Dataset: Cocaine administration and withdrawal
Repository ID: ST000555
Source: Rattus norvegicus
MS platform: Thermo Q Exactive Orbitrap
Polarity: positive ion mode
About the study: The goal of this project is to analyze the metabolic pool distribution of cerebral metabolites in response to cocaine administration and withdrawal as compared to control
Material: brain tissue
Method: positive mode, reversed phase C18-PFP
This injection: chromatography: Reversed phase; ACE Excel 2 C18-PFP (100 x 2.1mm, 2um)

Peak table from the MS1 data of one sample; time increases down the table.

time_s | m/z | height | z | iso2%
335 | 372.2 | 7.2e5 | 1 | -
336 | 377.4 | 1.9e5 | - | -
336 | 422.2 | 2.0e5 | 1 | -
338 | 456.3 | 2.3e5 | 1 | -
340 | 666.3 | 4.8e6 | 1 | 8
340 | 671.6 | 1.4e6 | 1 | 10
340 | 649.2 | 4.1e5 | 1 | 16
341 | 348.1 | 5.4e5 | 1 | -
341 | 322.1 | 3.5e5 | 1 | 5
341 | 327.3 | 1.8e5 | 1 | -
341 | 353.4 | 1.8e5 | 1 | -
343 | 374.1 | 1.8e6 | 1 | 5
343 | 734.6 | 6.3e5 | 1 | 10
343 | 379.4 | 6.1e5 | 1 | -
343 | 357.2 | 1.6e5 | 1 | -
346 | 738.4 | 2.1e6 | 1 | 10
346 | 378.4 | 5.8e5 | - | -
346 | 743.7 | 1.8e5 | 1 | 19
347 | 300.2 | 1.5e5 | 1 | -
350 | 160.9 | 1.8e5 | - | -
352 | 810.4 | 5.6e5 | 1 | 13
352 | 414.5 | 4.1e5 | 1 | 13
352 | 608.4 | 1.9e5 | - | -
353 | 391.1 | 3.8e5 | 1 | 23
353 | 716.3 | 1.6e5 | 1 | 24
353 | 610.3 | 1.5e5 | - | -
354 | 413.4 | 1.9e5 | - | -
354 | 381.4 | 4.0e5 | 1 | 9
354 | 376.1 | 1.4e6 | 1 | -
354 | 388.0 | 3.4e5 | 1 | -
354 | 740.0 | 2.0e5 | 1 | 11
354 | 359.2 | 1.6e5 | 1 | -
356 | 96.8 | 1.6e5 | - | -
358 | 417.4 | 2.6e5 | 1 | -
359 | 805.2 | 2.0e7 | - | -
359 | 395.2 | 1.2e7 | 1 | 4
359 | 806.7 | 6.1e6 | 1 | 6
359 | 624.4 | 5.9e6 | - | -
359 | 811.0 | 4.9e6 | 1 | 11
359 | 394.5 | 1.4e6 | - | -
